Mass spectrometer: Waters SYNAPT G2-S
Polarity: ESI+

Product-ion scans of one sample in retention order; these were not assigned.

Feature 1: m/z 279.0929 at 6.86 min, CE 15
279.0931: 534;
235.0500: 192;
225.8797: 112;
217.0334: 120;
209.8759: 112;
202.0519: 228;
201.0474: 1000;
198.1031: 152;
193.9005: 100;
185.9699: 96;
183.0365: 156;
173.0495: 160;
157.0220: 132;
149.0441: 100;
133.0484: 176;
130.0677: 128;
128.0596: 80;
114.8780: 91

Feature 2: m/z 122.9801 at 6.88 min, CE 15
118.7876: 1000;
110.1077: 210;
108.0677: 347

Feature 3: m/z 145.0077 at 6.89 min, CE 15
131.0683: 636;
131.0581: 1000;
130.0303: 970;
121.0273: 515;
117.0575: 539;
114.9460: 754

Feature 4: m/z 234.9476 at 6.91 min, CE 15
215.9273: 1000;
214.9040: 783;
201.9697: 229;
199.0222: 650;
196.0466: 747;
180.0939: 566;
179.0345: 277;
177.0745: 434;
175.9279: 349;
165.0889: 422;
164.0773: 205;
147.0803: 422;
124.0397: 446;
103.9536: 169

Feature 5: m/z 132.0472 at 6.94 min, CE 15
132.0467: 1000;
116.0145: 385;
112.8737: 684;
109.1478: 421;
103.0556: 710

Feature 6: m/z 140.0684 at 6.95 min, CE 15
121.0389: 1000;
115.3160: 559

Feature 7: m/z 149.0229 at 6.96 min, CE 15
116.0029: 349;
110.0366: 750;
105.0730: 1000

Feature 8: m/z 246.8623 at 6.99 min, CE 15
232.9538: 795;
203.0839: 564;
194.8801: 410;
192.0636: 949;
168.0833: 379;
160.9103: 461;
159.9230: 667;
151.1205: 872;
150.9205: 949;
150.9081: 1000;
149.9086: 513;
149.0469: 923;
146.9186: 744;
121.0624: 1000;
112.9015: 359;
100.9159: 590

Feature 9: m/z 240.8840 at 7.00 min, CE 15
197.0918: 463;
186.0829: 426;
165.9120: 1000;
156.0762: 759;
140.9937: 278;
129.9700: 370;
128.8969: 370;
121.0976: 573

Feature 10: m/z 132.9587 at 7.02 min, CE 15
129.3446: 571;
125.0780: 1000;
109.0119: 643

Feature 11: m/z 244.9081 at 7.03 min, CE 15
217.1012: 295;
203.8933: 262;
188.9035: 836;
188.0338: 688;
175.9033: 672;
170.0264: 1000;
169.0831: 443;
145.0849: 312;
136.8771: 271;
133.0679: 312;
126.1590: 475;
119.0857: 639;
105.0708: 320

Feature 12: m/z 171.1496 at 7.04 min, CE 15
138.9639: 354;
136.9744: 775;
136.9693: 286;
132.9601: 352;
131.9339: 308;
130.9925: 231;
129.9109: 292;
128.0634: 861;
114.9466: 354;
112.9519: 584;
111.9885: 338;
107.9606: 1000
